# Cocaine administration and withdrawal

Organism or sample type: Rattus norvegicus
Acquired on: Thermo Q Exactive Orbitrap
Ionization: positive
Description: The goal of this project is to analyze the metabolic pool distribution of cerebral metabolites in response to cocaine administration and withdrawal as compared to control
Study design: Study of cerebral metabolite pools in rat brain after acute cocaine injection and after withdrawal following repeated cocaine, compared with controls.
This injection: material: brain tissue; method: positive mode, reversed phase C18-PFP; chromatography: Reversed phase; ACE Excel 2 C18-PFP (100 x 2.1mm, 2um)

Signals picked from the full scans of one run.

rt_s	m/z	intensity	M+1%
178	930.6	3.6e4	-
178	898.0	3.6e4	-
178	942.5	3.5e4	-
178	928.5	3.2e4	-
178	666.5	2.9e4	-
178	613.7	1.3e5	-
178	918.0	1.1e5	-
178	651.4	8.5e4	-
178	703.7	8.4e4	-
178	341.4	6.0e4	37
178	693.6	5.5e4	-
178	687.7	4.7e4	-
178	830.5	4.6e4	-
178	924.8	4.3e4	-
178	607.6	4.2e4	-
178	491.2	4.2e4	-
178	806.0	3.8e4	-
178	838.2	3.8e4	-
178	618.5	3.4e4	-
178	761.9	3.4e4	-
178	821.0	6.5e4	-
178	610.2	6.4e4	-
178	640.5	6.2e4	-
178	814.4	5.8e4	-
178	615.7	5.2e4	-
178	806.5	5.2e4	-
178	664.7	4.5e4	-
178	762.3	3.7e4	-
178	969.8	3.3e4	-
178	746.2	3.2e4	-
178	634.6	3.2e4	-
178	660.3	3.2e4	-
178	944.6	3.1e4	-
179	843.1	5.9e4	83
179	597.4	5.4e4	-
179	601.3	4.7e4	-
179	732.6	4.0e4	-
179	869.3	3.7e4	60
179	873.8	3.1e4	-
179	766.4	3.1e4	-
179	208.9	2.8e4	-
179	722.5	1.1e5	-
179	632.7	9.0e4	-
179	254.2	5.6e4	-
179	480.9	4.3e4	-
179	545.7	3.9e4	-
179	670.3	3.5e4	-
179	253.4	3.4e4	-
179	874.5	3.1e4	-
179	624.7	3.0e4	-
180	696.0	9.1e4	38
180	684.8	4.6e4	-
180	863.5	4.4e4	-
180	669.8	3.4e4	-
180	568.8	3.2e4	-
180	872.6	3.1e4	-
180	862.3	3.0e4	-
180	564.2	2.9e4	-
180	786.9	9.5e4	50
180	800.5	8.3e4	-
180	809.5	5.4e4	-
180	688.8	4.8e4	-
180	630.9	4.1e4	-
180	620.0	3.6e4	-
180	594.1	3.6e4	-
180	747.4	5.0e4	-
180	827.0	4.9e4	54
180	698.8	4.9e4	-
180	815.0	4.8e4	66
180	674.7	4.3e4	-
180	556.9	4.3e4	-
180	779.7	3.4e4	-
180	656.8	3.3e4	-
180	626.8	3.3e4	-
180	144.3	3.2e4	-
180	848.2	3.1e4	-
180	560.4	3.1e4	-
180	721.3	2.9e4	-
181	971.7	1.3e5	61
181	743.4	1.1e5	-
181	279.2	9.0e4	-
181	801.7	7.2e4	-
181	841.3	6.3e4	45
181	692.1	4.9e4	-
181	607.0	4.9e4	-
181	796.4	4.6e4	-
181	280.3	4.0e4	-
181	611.3	3.8e4	-
181	212.2	3.8e4	-
181	856.8	3.5e4	-
181	926.6	3.4e4	-
181	983.4	3.4e4	-
181	913.5	3.3e4	-
181	890.5	3.3e4	-
181	333.2	3.3e4	-
181	125.1	3.1e4	-
181	487.6	3.1e4	-
181	881.8	3.0e4	-
181	225.2	3.0e4	-
181	637.1	3.0e4	-
181	647.3	2.9e4	-
181	972.1	1.1e5	-
181	346.3	9.3e4	-
181	680.3	8.5e4	44
181	971.2	7.4e4	-
181	216.1	7.1e4	-
181	598.0	4.7e4	-
181	636.4	4.2e4	-
181	607.9	4.0e4	-
181	347.3	3.9e4	-
181	861.2	3.3e4	-
181	349.3	3.3e4	-
181	712.4	3.3e4	-
181	807.5	3.2e4	-
182	211.2	8.4e4	-
182	711.4	3.3e4	-
182	947.6	3.1e4	-
182	804.7	3.0e4	80
182	748.7	2.8e4	-
182	678.8	1.3e5	-
182	628.3	9.0e4	-
182	904.3	5.4e4	-
182	912.7	4.5e4	-
182	359.3	3.4e4	-
182	781.0	3.1e4	-
182	714.3	3.1e4	-
182	756.1	9.6e4	-
182	641.0	8.3e4	-
182	402.8	7.1e4	31
182	709.1	4.8e4	-
182	692.7	4.6e4	-
182	657.4	4.4e4	-
182	503.3	4.4e4	-
182	836.7	3.9e4	-
182	645.9	3.1e4	-
182	803.6	3.1e4	-
182	669.3	3.0e4	-
183	897.4	9.5e4	-
183	769.4	7.4e4	-
183	931.3	6.8e4	-
183	793.2	6.6e4	-
183	550.5	6.4e4	-
183	685.3	6.4e4	-
183	938.4	5.3e4	-
183	614.3	5.3e4	-
183	829.3	3.6e4	-
183	922.9	3.3e4	-
183	553.8	3.1e4	-
183	838.5	3.1e4	-
183	584.9	3.0e4	-
183	705.3	2.9e4	-
183	854.3	8.6e4	-
183	770.3	7.7e4	-
183	608.7	5.2e4	-
183	765.2	5.1e4	-
183	784.1	4.9e4	74
183	772.6	4.9e4	-
183	576.6	4.8e4	-
183	781.8	4.5e4	-
183	789.6	3.3e4	-
183	964.5	3.2e4	-
184	761.2	1.0e5	-
184	776.5	6.1e4	-
184	778.4	5.6e4	-
184	773.1	5.3e4	-
184	724.3	4.8e4	-
184	780.3	4.4e4	-
184	820.7	4.3e4	-
184	332.2	4.0e4	-
184	273.2	3.5e4	-
184	575.9	3.1e4	-
184	586.9	3.1e4	-
184	623.2	2.9e4	-
184	777.9	7.6e4	-
184	999.0	3.5e4	-
184	731.1	7.0e4	-
184	957.7	5.6e4	-
184	980.4	5.1e4	-
184	724.6	4.1e4	-
184	179.5	3.3e4	-
184	595.6	3.2e4	-
184	867.2	3.0e4	-
185	981.4	1.2e5	25
185	467.4	7.7e4	-
185	731.8	6.0e4	-
185	275.2	3.7e4	-
185	307.3	3.4e4	-
185	504.4	3.3e4	-
185	652.9	2.8e4	-
185	788.6	6.3e4	-
185	758.0	6.0e4	-
185	958.3	5.8e4	-
185	647.0	5.7e4	-
185	249.3	5.7e4	-
185	746.8	5.1e4	-
185	640.4	4.2e4	-
185	620.3	4.1e4	-
185	999.6	3.0e4	-
186	774.6	9.4e4	50
186	818.7	6.5e4	-
186	817.6	6.3e4	-
186	794.7	5.4e4	-
186	931.6	5.0e4	-
186	878.1	3.9e4	-
186	791.2	3.8e4	-
186	613.8	2.8e4	-
186	763.8	7.3e4	-
186	817.0	5.2e4	-
186	600.4	4.7e4	47
186	795.8	4.5e4	66
186	957.2	4.3e4	-
186	537.5	4.3e4	-
186	507.8	3.9e4	-
186	833.5	3.8e4	-
186	650.5	3.7e4	-
186	621.7	3.7e4	-
186	783.5	3.6e4	-
186	585.5	3.1e4	-
186	802.8	3.1e4	-
187	766.2	6.5e4	-
187	852.7	3.8e4	-
187	749.9	3.5e4	-
187	664.8	3.4e4	-
187	536.9	3.4e4	-
187	802.2	3.1e4	-
187	643.6	3.0e4	-
187	740.6	3.0e4	-
187	801.5	2.9e4	-
187	738.3	2.9e4	-
187	170.9	1.1e5	-
187	824.3	1.0e5	-
187	173.1	6.2e4	-
187	879.5	5.6e4	-
187	846.6	5.1e4	-
187	658.4	4.7e4	-
187	851.9	4.2e4	-
187	864.0	4.0e4	-
187	799.3	3.7e4	-
187	954.0	3.6e4	-
187	969.0	3.3e4	-
187	277.1	3.2e4	-
187	821.3	3.1e4	-
187	889.1	2.8e4	-
187	828.6	1.4e5	78
187	586.3	1.3e5	17
187	810.7	1.1e5	-
187	138.3	1.1e5	-
187	283.9	8.8e4	32
187	454.9	8.4e4	-
187	378.2	8.1e4	-
187	976.0	7.8e4	61
187	649.3	7.2e4	-
187	798.6	7.1e4	-
187	156.1	4.7e4	-
187	348.2	3.4e4	-
187	859.5	3.2e4	-
187	725.2	2.9e4	-
187	137.2	2.8e4	-
188	810.0	8.4e4	-
188	638.6	8.4e4	-
188	823.3	7.6e4	-
188	737.6	7.6e4	-
188	617.5	6.4e4	58
188	785.5	6.0e4	-
188	773.1	4.9e4	-
188	711.7	4.3e4	-
188	784.2	3.8e4	-
188	656.8	3.7e4	-
188	644.8	3.6e4	-
188	905.5	3.5e4	-
188	885.6	3.3e4	-
188	604.5	3.2e4	-
188	629.2	3.2e4	-
188	616.1	3.2e4	-
188	838.9	7.1e4	-
188	921.2	7.0e4	37
188	906.5	5.2e4	87
188	567.5	5.0e4	40
188	659.4	4.9e4	-
188	793.6	4.2e4	-
188	938.6	4.0e4	-
188	637.2	3.9e4	-
188	346.2	3.9e4	-
188	660.7	3.9e4	-
188	860.6	3.8e4	-
188	862.9	3.7e4	-
188	779.8	3.5e4	-
188	781.8	3.5e4	-
188	689.2	3.2e4	-
188	968.3	3.1e4	-
188	226.2	2.9e4	-
188	675.5	2.9e4	-
188	770.9	1.3e5	-
188	926.6	5.4e4	-
188	188.1	5.3e4	-
188	304.1	4.0e4	-
188	861.8	3.7e4	-
188	930.9	3.5e4	-
188	871.3	3.5e4	-
188	692.8	3.4e4	-
188	883.1	3.2e4	-
188	565.0	3.1e4	-
188	812.6	3.1e4	-
188	929.1	2.8e4	-
188	910.0	2.8e4	-
189	759.4	1.1e5	53
189	694.7	1.0e5	50
189	763.1	9.7e4	-
189	715.8	8.3e4	-
189	843.6	8.0e4	56
189	849.5	6.0e4	-
189	505.6	5.5e4	-
189	751.2	5.5e4	-
189	648.5	5.2e4	-
189	639.3	4.9e4	-
189	697.0	4.9e4	-
189	768.2	4.4e4	-
189	845.7	4.0e4	-
189	881.4	3.9e4	-
189	857.1	3.4e4	-
189	911.3	3.2e4	-
189	703.8	3.0e4	-
189	728.4	2.8e4	-
189	908.6	9.7e4	-
189	293.2	7.8e4	-
189	502.4	6.7e4	-
189	708.1	5.4e4	-
189	722.5	4.6e4	-
189	925.9	4.6e4	-
189	773.9	4.4e4	-
189	900.5	4.1e4	-
189	294.1	3.7e4	-
189	718.0	3.1e4	-
190	909.0	9.2e4	-
190	249.2	7.8e4	-
190	172.2	4.8e4	-
190	734.5	3.8e4	-
190	614.7	3.6e4	-
190	686.4	3.4e4	-
190	569.4	3.2e4	-
190	95.9	1.3e5	-
190	755.1	5.0e4	-
190	748.8	3.5e4	-
190	747.9	3.4e4	-
191	961.6	3.3e4	-
191	769.6	1.0e5	-
191	736.5	4.4e4	-
191	602.9	4.2e4	-
191	754.8	3.9e4	-
191	721.4	9.4e4	-
191	263.3	7.6e4	24
191	359.3	5.3e4	-
191	645.1	4.2e4	-
191	479.2	3.1e4	-
191	874.3	3.0e4	-
191	206.2	3.0e4	-
191	764.9	2.9e4	-
192	839.4	1.0e5	-
192	583.2	9.3e4	-
192	319.3	9.0e4	31
192	232.1	5.0e4	-
192	378.1	2.9e4	-
192	815.9	1.3e5	30
192	583.4	1.1e5	-
192	913.1	4.5e4	-
192	362.2	3.8e4	38
192	361.2	3.2e4	-
192	144.3	3.0e4	-
192	592.1	3.0e4	52
193	792.3	9.1e4	-
193	815.3	8.4e4	-
193	907.3	5.7e4	84
193	516.0	5.5e4	-
193	917.3	4.0e4	-
193	763.3	1.4e5	21
193	785.3	1.3e5	54
193	809.4	7.4e4	-
193	915.4	5.1e4	49
193	903.6	4.1e4	-
193	777.4	3.9e4	-
193	143.2	3.3e4	-
193	826.1	3.3e4	-
193	724.2	3.1e4	-
193	789.5	3.0e4	-
193	940.9	1.3e5	33
193	495.1	5.6e4	-
193	582.6	5.5e4	-
193	704.3	5.4e4	-
193	496.2	4.6e4	-
193	713.7	4.3e4	-
193	773.7	3.2e4	-
193	708.9	3.1e4	-
193	939.4	2.9e4	-
194	941.7	6.3e4	-
194	729.6	5.4e4	-
194	912.5	4.8e4	-
194	672.6	4.4e4	-
194	731.9	4.3e4	-
194	710.3	4.1e4	46
194	775.8	4.0e4	58
